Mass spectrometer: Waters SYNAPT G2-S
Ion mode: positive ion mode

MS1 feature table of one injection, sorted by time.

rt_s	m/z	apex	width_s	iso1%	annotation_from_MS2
291	271.165	3.6e3	25	-
294	419.133	1.1e4	15	20
294	121.065	8.4e3	28	-
294	243.102	4.7e3	20	-
299	537.230	6.1e3	15	-
299	165.091	5.9e3	25	-
299	264.126	4.1e3	16	-
302	330.228	3.2e5	13	16
302	267.120	5.1e4	12	13
302	449.177	3.8e4	16	-
302	369.152	3.0e4	13	-
302	385.146	1.1e4	16	-
302	151.076	1.1e4	20	-	C9H11O2+
302	293.137	9.9e3	13	-
302	209.117	8.3e3	16	-
302	253.143	6.2e3	13	-
302	247.132	4.5e3	16	-
307	297.167	5.1e3	16	-
311	303.086	1.5e4	25	15
311	431.188	4.8e3	28	20
311	501.099	4.1e3	28	-
315	450.176	2.8e4	20	-	C22H28NO9+
319	429.173	1.4e4	16	-
322	286.202	2.4e6	12	14
322	227.128	7.6e4	12	12
322	308.183	1.7e4	12	15
322	249.110	1.6e4	12	-
331	330.228	4.2e5	16	-
331	463.157	1.2e5	12	20
331	151.076	4.4e4	12	-
331	183.081	1.7e4	16	-
331	247.133	1.6e4	20	-
331	363.105	1.0e4	28	-
331	240.064	8.0e3	12	-
331	265.143	6.4e3	12	-
331	253.143	5.7e3	16	17
331	293.136	5.6e3	16	-
331	123.081	3.9e3	23	-
331	407.131	3.8e3	16	-
335	170.060	2.8e4	25	-
335	431.188	1.5e4	25	-
335	421.146	4.2e3	16	17
339	393.115	3.7e4	20	-
339	195.102	3.9e3	17	-
344	409.146	5.4e3	20	-
347	213.091	3.3e4	17	-
347	286.201	3.2e4	17	17
347	130.050	1.1e4	12	-
347	344.243	6.8e3	17	-
347	425.142	4.6e3	25	-
351	328.212	7.5e4	12	16
351	267.122	1.8e4	20	-
351	125.097	7.1e3	15	-
351	486.232	6.3e3	15	-
351	311.147	5.7e3	15	-
351	367.173	5.1e3	25	-
351	207.102	5.0e3	20	-
351	249.111	4.6e3	15	-
355	365.192	2.3e4	20	-
355	421.146	2.1e4	17	-
355	501.230	1.6e4	25	-
355	369.152	1.5e4	20	-
355	473.199	5.4e3	15	-
355	229.086	4.7e3	37	-
355	205.122	4.0e3	17	-
359	450.176	6.3e4	12	-
359	298.201	4.3e4	17	19
359	295.206	2.4e4	24	-
359	469.204	2.4e4	17	24
359	385.147	1.0e4	17	-
359	431.188	9.3e3	29	-
359	372.238	8.1e3	17	-
359	229.143	6.0e3	12	-
359	308.185	5.3e3	29	-
359	209.116	4.2e3	25	-
359	223.096	3.9e3	29	-
359	423.164	3.8e3	20	-
364	330.228	5.0e5	17	15	C17H32NO5+
364	463.157	3.6e4	12	-
364	213.091	3.0e4	20	-
364	151.076	1.8e4	17	-
364	455.225	1.4e4	20	-
364	165.091	1.3e4	17	-
364	435.162	1.0e4	17	-
364	201.128	9.2e3	17	-
364	293.136	8.8e3	20	-
364	247.133	7.9e3	17	-
364	427.157	5.8e3	20	-
364	435.198	5.1e3	22	-
364	247.094	4.1e3	13	-
364	183.117	3.6e3	17	-
367	455.188	2.7e4	17	21
367	387.162	7.4e3	46	-
367	453.209	6.4e3	66	-
367	217.123	3.6e3	20	-
372	464.191	4.4e5	24	21	C23H30NO9+
372	565.261	9.3e4	20	27
372	331.227	7.5e4	25	22	C21H31O3+
372	288.159	3.8e4	33	-
372	145.065	2.6e4	16	-
372	507.258	1.8e4	29	-
372	486.173	1.7e4	29	-
372	255.211	1.6e4	20	-
372	402.285	1.5e4	24	-
372	349.237	1.2e4	20	-
372	115.055	1.1e4	21	-
372	217.159	9.9e3	16	-
372	203.071	8.4e3	24	-
372	131.086	7.0e3	53	-
372	269.190	6.5e3	41	-
372	314.221	6.2e3	29	-
372	252.131	5.5e3	12	-
372	471.218	5.0e3	20	-
376	300.217	1.5e6	17	-
376	457.204	3.5e5	12	19
376	223.170	3.6e4	12	-
376	205.159	2.0e4	12	-
376	399.201	1.3e4	21	-
376	139.112	1.3e4	34	-
376	479.186	9.6e3	17	-
376	381.190	9.6e3	12	-
376	187.149	7.9e3	21	-
376	263.126	6.7e3	21	-
376	322.199	4.8e3	38	-
376	379.211	4.4e3	16	-
376	119.086	4.0e3	90	-
380	167.086	1.6e6	21	12
380	165.070	3.7e5	21	-
380	152.063	2.2e5	21	12
380	166.076	1.1e5	21	-
380	411.162	9.4e4	16	19
380	347.221	6.1e4	12	-
380	329.211	3.5e4	16	-
380	191.107	2.8e4	16	-
380	235.131	2.3e4	16	-
380	163.055	2.1e4	29	-
380	274.144	2.0e4	21	19
380	192.081	1.8e4	29	-
380	145.102	1.6e4	16	-
380	281.173	1.4e4	16	-
380	490.264	1.3e4	17	-
380	281.136	1.2e4	21	-
380	195.138	1.1e4	16	-
380	297.168	7.8e3	29	-
380	117.070	7.7e3	21	-
380	177.128	7.0e3	16	-
380	141.070	6.9e3	21	-
380	128.062	6.7e3	33	-
380	139.055	6.4e3	38	-
380	151.112	5.6e3	29	-
380	133.102	5.4e3	67	-
380	149.133	4.3e3	78	-
380	118.066	4.1e3	58	-
384	310.202	3.7e6	17	17
384	365.121	1.2e5	17	16
384	251.128	8.2e4	17	-
384	358.259	4.5e4	17	19
384	290.142	4.1e4	21	-
384	253.195	3.6e4	21	19
384	271.206	3.1e4	17	-
384	412.284	2.8e4	25	29
384	121.102	2.3e4	17	-
384	430.295	2.3e4	25	-
384	149.097	1.7e4	21	-
384	354.100	1.4e4	12	-
384	505.240	1.4e4	24	-
384	189.090	1.2e4	17	-
384	285.182	1.0e4	17	-
384	273.113	8.8e3	17	-
384	165.091	7.7e3	17	-
384	159.117	6.5e3	83	-
384	171.117	4.8e3	17	-
384	337.252	4.5e3	46	-
384	213.164	3.8e3	24	-
384	197.133	3.7e3	21	-
384	157.102	3.5e3	58	-
388	204.087	2.0e4	17	-
388	201.055	8.3e3	12	-
388	354.227	5.7e3	21	-
388	398.254	5.6e3	24	-
388	123.117	5.6e3	22	-
388	181.123	5.1e3	41	-
393	367.136	1.3e5	17	15
393	413.178	1.1e5	17	17
393	183.081	1.0e5	22	-
393	503.225	3.3e4	22	-
393	529.261	2.7e4	26	28
393	199.022	2.6e4	22	-
393	287.201	2.4e4	29	-
393	337.162	1.6e4	22	-
393	237.147	1.4e4	17	13
393	293.136	1.4e4	17	-
393	291.121	1.2e4	12	-
393	272.165	1.2e4	13	-
393	173.096	1.0e4	17	-
393	549.267	9.0e3	26	-
393	355.209	8.8e3	17	-
393	435.198	8.6e3	17	-
393	179.143	6.5e3	21	-
393	397.183	6.1e3	21	-
